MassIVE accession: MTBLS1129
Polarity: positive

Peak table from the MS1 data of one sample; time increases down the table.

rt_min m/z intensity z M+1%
2.16 352.677 4.1e3 - -
2.17 422.219 3.9e3 - -
2.17 260.199 3.5e3 - -
2.17 533.328 9.4e3 1 26
2.17 263.154 8.9e3 2 31
2.18 267.169 1.9e4 2 26
2.18 390.206 1.5e4 3 61
2.18 333.213 1.3e4 - -
2.18 506.459 6.4e3 - -
2.18 506.259 4.2e3 - -
2.18 506.660 3.9e3 - -
2.18 173.128 3.8e3 - -
2.18 632.821 3.6e3 2 42
2.18 169.046 4.1e3 - -
2.18 430.697 3.6e3 - -
2.19 139.018 9.2e3 - -
2.19 218.151 6.1e3 - -
2.19 375.205 5.6e3 3 57
2.19 118.123 5.4e3 - -
2.19 126.991 4.4e3 - -
2.19 466.267 5.1e3 2 54
2.20 502.250 7.4e3 - -
2.20 284.168 5.9e3 - -
2.20 311.180 3.9e3 3 48
2.20 201.044 1.2e4 - -
2.20 384.556 9.7e3 3 62
2.20 207.109 6.2e3 - -
2.20 239.966 5.7e3 - -
2.20 505.008 3.9e3 - -
2.21 357.495 8.2e3 3 49
2.21 98.537 5.6e3 - -
2.21 503.244 5.1e3 - -
2.21 535.738 4.6e3 2 54
2.21 271.100 3.8e3 - -
2.21 505.255 3.6e3 - -
2.21 543.276 2.2e4 1 23
2.21 253.128 2.1e4 - -
2.21 245.125 5.0e3 - -
2.22 200.604 2.3e4 - -
2.22 400.198 2.0e4 1 21
2.22 120.080 1.9e4 1 9
2.22 291.115 8.4e3 2 30
2.22 421.162 7.6e3 2 42
2.22 235.119 7.4e3 - -
2.22 433.564 5.1e3 3 65
2.22 372.112 3.8e3 - -
2.22 232.154 2.4e4 - -
2.22 253.131 2.1e4 1 19
2.22 203.066 1.3e4 - -
2.22 429.244 7.7e3 3 75
2.22 132.102 7.5e3 - -
2.22 195.564 6.6e3 - -
2.22 186.557 6.5e3 - -
2.22 262.451 5.2e3 - -
2.22 803.366 4.0e3 - -
2.22 566.218 3.8e3 - -
2.23 637.292 2.4e4 - -
2.23 617.323 2.4e4 1 26
2.23 262.120 2.2e4 - -
2.23 488.280 2.2e4 1 24
2.23 345.213 1.9e4 2 36
2.23 615.309 1.6e4 1 29
2.23 411.143 1.2e4 2 42
2.23 364.188 9.0e3 2 40
2.23 309.166 6.3e3 2 31
2.23 304.160 5.9e3 - -
2.23 349.207 5.5e3 - -
2.23 373.396 5.3e3 - -
2.23 375.674 4.6e3 - -
2.23 716.252 3.8e3 - -
2.23 439.230 3.6e3 - -
2.23 363.659 3.4e3 - -
2.23 403.158 2.2e4 2 41
2.23 767.357 1.7e4 1 33
2.23 472.757 1.7e4 2 44
2.23 334.649 1.7e4 - -
2.23 185.164 1.5e4 - -
2.23 388.153 1.4e4 2 39
2.23 751.390 1.2e4 - -
2.23 517.493 9.0e3 - -
2.23 259.107 5.3e3 3 43
2.23 452.142 5.2e3 2 41
2.23 375.179 5.2e3 - -
2.23 391.668 4.7e3 - -
2.23 384.385 4.6e3 - -
2.23 325.645 4.2e3 - -
2.23 300.189 4.1e3 1 28
2.23 789.337 4.0e3 1 41
2.23 370.872 3.8e3 - -
2.23 380.162 3.8e3 - -
2.23 555.797 3.6e3 2 56
2.24 395.170 1.7e4 2 44
2.24 471.219 8.9e3 2 46
2.24 269.106 8.2e3 - -
2.24 413.196 6.4e3 - -
2.24 394.717 5.8e3 - -
2.24 530.737 5.4e3 - -
2.24 381.209 4.7e3 - -
2.24 449.241 4.5e3 2 40
2.24 546.786 4.5e3 2 60
2.25 606.316 8.5e3 2 57
2.25 621.760 5.3e3 2 65
2.25 426.710 4.5e3 - -
2.26 380.210 8.4e3 2 39
2.26 552.937 4.6e3 3 81
2.26 415.206 4.5e3 - -
2.26 414.955 3.7e3 - -
2.26 480.261 2.2e4 2 43
2.26 403.877 2.1e4 3 56
2.26 536.802 1.6e4 2 48
2.26 303.162 1.2e4 2 28
2.26 532.284 1.2e4 - -
2.26 391.431 1.1e4 - -
2.26 605.309 9.6e3 2 55
2.26 390.211 8.4e3 - -
2.26 285.622 7.6e3 2 29
2.26 576.254 5.8e3 - -
2.26 624.283 5.3e3 2 65
2.26 416.527 5.2e3 3 69
2.26 597.326 4.3e3 2 73
2.26 616.300 4.3e3 2 53
2.26 466.215 3.6e3 - -
2.26 398.549 3.5e3 - -
2.27 266.648 1.4e4 - -
2.27 279.092 7.8e3 - -
2.27 461.247 4.8e3 - -
2.27 270.191 4.4e3 - -
2.27 147.036 3.6e3 - -
2.27 487.321 6.2e3 - -
2.27 510.518 4.9e3 2 33
2.27 387.186 4.2e3 - -
2.27 746.442 4.0e3 1 31
2.28 495.732 2.0e4 2 49
2.28 312.171 1.8e4 3 46
2.28 451.266 1.3e4 - -
2.28 251.629 1.2e4 - -
2.28 502.250 1.2e4 1 22
2.28 487.748 8.8e3 1 52
2.28 392.697 8.6e3 - -
2.28 303.500 8.2e3 3 53
2.28 428.259 7.5e3 - -
2.28 405.200 6.4e3 - -
2.28 364.721 5.9e3 - -
2.28 212.140 5.2e3 2 25
2.28 214.637 4.8e3 - -
2.28 510.266 4.5e3 2 78
2.28 514.705 4.1e3 - -
2.28 487.936 3.7e3 - -
2.28 338.505 3.4e3 - -
2.28 337.839 1.8e4 3 57
2.28 488.253 1.0e4 2 44
2.28 462.227 9.4e3 2 42
2.28 506.253 9.3e3 2 55
2.28 332.165 5.8e3 - -
2.28 476.233 4.3e3 - -
2.28 443.261 3.9e3 - -
2.29 290.171 2.2e4 1 14
2.29 366.192 6.4e3 3 53
2.29 582.753 5.6e3 2 60
2.29 379.711 4.2e3 - -
2.29 207.113 9.6e3 - -
2.29 159.076 8.8e3 - -
2.29 560.771 7.0e3 - -
2.29 279.096 6.9e3 - -
2.29 702.339 4.2e3 1 34
2.29 308.198 3.5e3 - -
2.30 240.108 1.1e4 - -
2.30 235.109 1.1e4 - -
2.30 231.910 3.9e3 - -
2.30 201.109 3.6e3 - -
2.30 402.443 3.5e3 - -
2.30 392.957 2.3e4 - -
2.30 239.149 1.6e4 - -
2.30 262.133 1.3e4 - -
2.30 492.265 1.3e4 1 25
2.30 314.367 1.2e4 - -
2.30 314.567 1.1e4 - -
2.30 523.272 9.9e3 3 83
2.30 136.062 5.6e3 - -
2.30 230.141 5.1e3 - -
2.30 314.769 4.8e3 - -
2.31 298.097 1.6e4 1 15
2.31 347.694 1.2e4 1 12
2.31 330.201 7.1e3 - -
2.31 257.975 4.8e3 - -
2.31 440.754 4.7e3 - -
2.31 362.709 4.6e3 2 45
2.31 544.059 4.3e3 - -
2.31 439.223 4.2e3 2 46
2.31 294.173 3.8e3 - -
2.31 597.312 2.2e4 2 49
2.31 546.786 1.7e4 2 59
2.31 408.733 1.1e4 2 45
2.31 660.807 9.9e3 2 72
2.31 453.523 7.2e3 3 55
2.31 390.490 6.4e3 3 56
2.31 652.822 5.9e3 2 90
2.31 330.909 4.9e3 - -
2.31 585.228 4.2e3 2 64
2.31 463.250 4.0e3 - -
2.32 428.894 1.5e4 - -
2.32 569.318 1.3e4 - -
2.32 569.068 1.1e4 2 93
2.32 422.223 6.4e3 3 71
2.32 449.690 5.2e3 - -
2.32 758.416 5.2e3 3 110
2.32 435.549 5.1e3 3 76
2.32 351.204 4.9e3 - -
2.32 551.558 4.2e3 - -
2.32 578.558 4.1e3 2 52
2.32 578.806 3.8e3 - -
2.32 569.820 3.7e3 - -
2.32 264.604 3.6e3 - -
2.32 334.156 1.1e4 - -
2.32 295.075 9.0e3 - -
2.32 490.250 7.6e3 1 23
2.32 537.786 6.2e3 2 72
2.33 346.220 8.5e3 - -
2.33 651.341 6.0e3 - -
2.33 423.257 4.8e3 2 55
2.33 380.712 4.3e3 - -
2.33 229.155 1.1e4 - -
2.33 673.318 8.4e3 1 28
2.33 217.083 6.0e3 - -
2.33 434.570 3.7e3 3 68
2.34 159.092 2.0e4 - -
2.34 132.081 1.7e4 - -
2.34 117.058 1.7e4 - -
2.34 115.055 1.5e4 1 13
2.34 188.318 1.4e4 - -
2.34 289.049 1.3e4 - -
2.34 130.066 1.0e4 1 15
2.34 142.065 9.5e3 - -
2.34 435.240 7.2e3 2 54
2.34 145.083 6.4e3 - -
2.34 306.039 5.5e3 - -
2.34 622.074 5.3e3 2 95
2.34 243.044 5.0e3 - -
2.34 160.076 4.2e3 - -
2.34 373.005 4.2e3 - -
2.34 166.122 3.8e3 - -
2.34 227.078 9.3e3 - -
2.34 622.328 7.2e3 - -
2.34 498.062 4.5e3 - -
2.34 497.861 3.8e3 - -
2.35 361.519 1.0e4 3 50
2.35 400.198 6.6e3 - -
2.35 541.771 4.3e3 2 67
2.35 253.131 6.5e3 - -
2.35 472.253 5.3e3 - -
2.36 590.311 1.5e4 2 43
2.36 398.717 1.2e4 - -
2.36 708.362 1.1e4 2 43
2.36 590.062 1.1e4 2 86
2.36 547.630 7.7e3 3 87
2.36 708.106 6.7e3 2 132
2.36 472.452 6.0e3 - -
2.36 399.224 4.5e3 - -
2.36 472.650 4.1e3 - -
2.37 708.355 1.1e4 - -
2.37 566.891 8.6e3 - -
2.37 566.690 6.7e3 - -
2.37 567.090 6.6e3 - -
2.37 411.229 5.3e3 - -
2.37 410.977 5.3e3 2 53
2.37 529.278 5.2e3 2 36
2.37 416.238 5.0e3 2 40
2.37 567.290 4.8e3 - -
2.37 466.228 4.2e3 - -
2.37 529.026 3.9e3 2 69
2.37 574.479 3.7e3 - -
2.37 475.232 1.0e4 2 53
2.37 386.626 7.7e3 2 36
2.37 734.306 6.9e3 - -
2.37 380.388 6.6e3 - -
2.37 456.728 5.4e3 - -
2.37 543.318 4.3e3 - -
2.37 456.980 3.5e3 - -
2.38 475.485 1.0e4 - -
2.38 380.589 6.3e3 - -
2.38 316.142 6.0e3 2 35
2.38 231.907 4.5e3 - -
2.38 512.274 4.3e3 - -
2.38 613.323 4.3e3 1 35
2.38 633.307 4.2e3 3 73
2.38 298.173 3.6e3 - -
2.38 577.263 8.4e3 1 27
2.38 593.322 8.2e3 1 36
2.38 335.855 6.7e3 3 46
2.38 441.332 4.9e3 - -
2.39 239.969 5.8e3 - -
2.39 472.910 4.3e3 - -
2.39 546.938 1.6e4 3 86
2.39 490.273 1.3e4 3 82
2.39 410.457 1.2e4 - -
2.39 410.708 1.1e4 - -
2.39 800.929 1.0e4 2 79
2.39 396.713 7.8e3 2 36
2.39 396.966 5.9e3 - -
2.39 682.039 5.7e3 3 105
2.39 480.941 5.5e3 3 77
2.39 559.588 5.1e3 3 91
2.39 541.614 4.9e3 3 78
2.39 528.952 4.6e3 - -
2.39 114.091 4.2e3 - -
2.39 563.302 3.4e3 - -
2.40 690.275 2.1e4 1 24
2.40 364.616 1.8e4 2 32
2.40 401.721 9.2e3 - -
2.40 239.966 5.7e3 - -
2.40 345.642 5.0e3 - -
2.40 457.251 4.7e3 3 84
2.40 424.901 3.9e3 3 68
2.40 589.287 3.9e3 - -
2.40 314.119 3.8e3 - -
2.40 361.209 3.5e3 - -
2.40 395.190 1.2e4 3 58
2.40 692.043 8.9e3 3 109
2.40 592.277 7.8e3 2 56
2.40 456.235 5.6e3 - -
2.40 304.492 4.8e3 - -
2.40 873.507 4.4e3 - -
2.40 521.284 3.8e3 - -
2.41 459.241 9.4e3 2 35
2.41 448.253 7.5e3 2 80
2.41 257.979 4.8e3 - -
2.41 414.228 4.3e3 3 77
2.41 231.910 4.1e3 - -
2.41 472.921 4.1e3 - -
2.41 503.287 3.8e3 - -
2.41 360.683 1.0e4 - -
2.41 480.572 6.6e3 3 82
2.41 458.740 5.9e3 - -
2.41 346.221 3.6e3 - -
2.42 329.692 1.2e4 2 48
2.42 360.932 7.2e3 - -
2.42 359.212 5.9e3 - -
2.42 350.207 4.5e3 - -
2.42 431.900 3.9e3 - -
2.42 378.185 3.8e3 - -
2.42 332.173 2.2e4 2 32
2.42 663.333 2.1e4 2 71
2.42 655.850 2.0e4 2 70
2.42 455.207 2.0e4 3 72
2.42 341.661 1.6e4 2 31
2.42 596.322 1.5e4 2 63
2.42 448.575 9.2e3 3 59
2.42 674.823 7.0e3 2 49
2.42 442.777 5.5e3 - -
2.42 327.915 5.0e3 - -
2.42 176.554 4.6e3 - -
2.42 462.868 4.0e3 - -
2.42 466.921 3.8e3 - -
2.42 317.217 3.6e3 - -
2.42 338.168 3.5e3 - -
2.43 332.422 1.5e4 - -
2.43 450.219 1.5e4 3 67
2.43 385.196 1.3e4 3 68
2.43 341.910 1.2e4 - -
2.43 320.136 9.2e3 2 31
2.43 337.695 7.6e3 - -
2.43 441.198 7.6e3 2 47
2.43 577.293 6.5e3 2 68
2.43 457.222 6.2e3 - -
2.43 476.716 5.4e3 - -
2.43 682.308 5.3e3 2 85
2.43 337.943 5.1e3 - -
2.43 328.168 4.7e3 - -
2.43 449.919 4.7e3 - -
2.43 467.855 4.6e3 - -
2.43 676.332 4.3e3 - -
2.43 461.563 4.2e3 - -
2.43 464.569 1.6e4 3 74
2.43 485.210 1.2e4 2 47
2.43 572.289 9.9e3 3 83
2.43 585.962 7.0e3 3 106
2.43 470.782 6.8e3 1 32
2.43 429.719 6.6e3 - -
2.43 477.219 5.8e3 3 44
2.43 366.836 5.4e3 - -
2.43 558.290 4.1e3 - -
2.43 336.458 4.0e3 3 52
2.43 558.037 3.7e3 2 89
2.44 475.917 1.0e4 3 78
2.44 429.468 7.9e3 2 42
2.44 549.754 5.9e3 - -
2.44 439.976 5.7e3 - -
2.44 288.173 5.2e3 - -
2.44 530.292 4.5e3 3 70
2.44 367.177 3.6e3 - -
2.44 505.276 9.5e3 3 61
2.44 257.975 5.0e3 - -
2.44 288.169 4.7e3 - -
2.44 463.756 4.5e3 - -
2.44 533.865 3.6e3 - -
2.44 350.188 3.4e3 - -
2.45 362.636 1.7e4 2 31
2.45 504.934 7.5e3 - -
2.45 321.134 6.3e3 - -
2.45 381.609 5.6e3 2 35
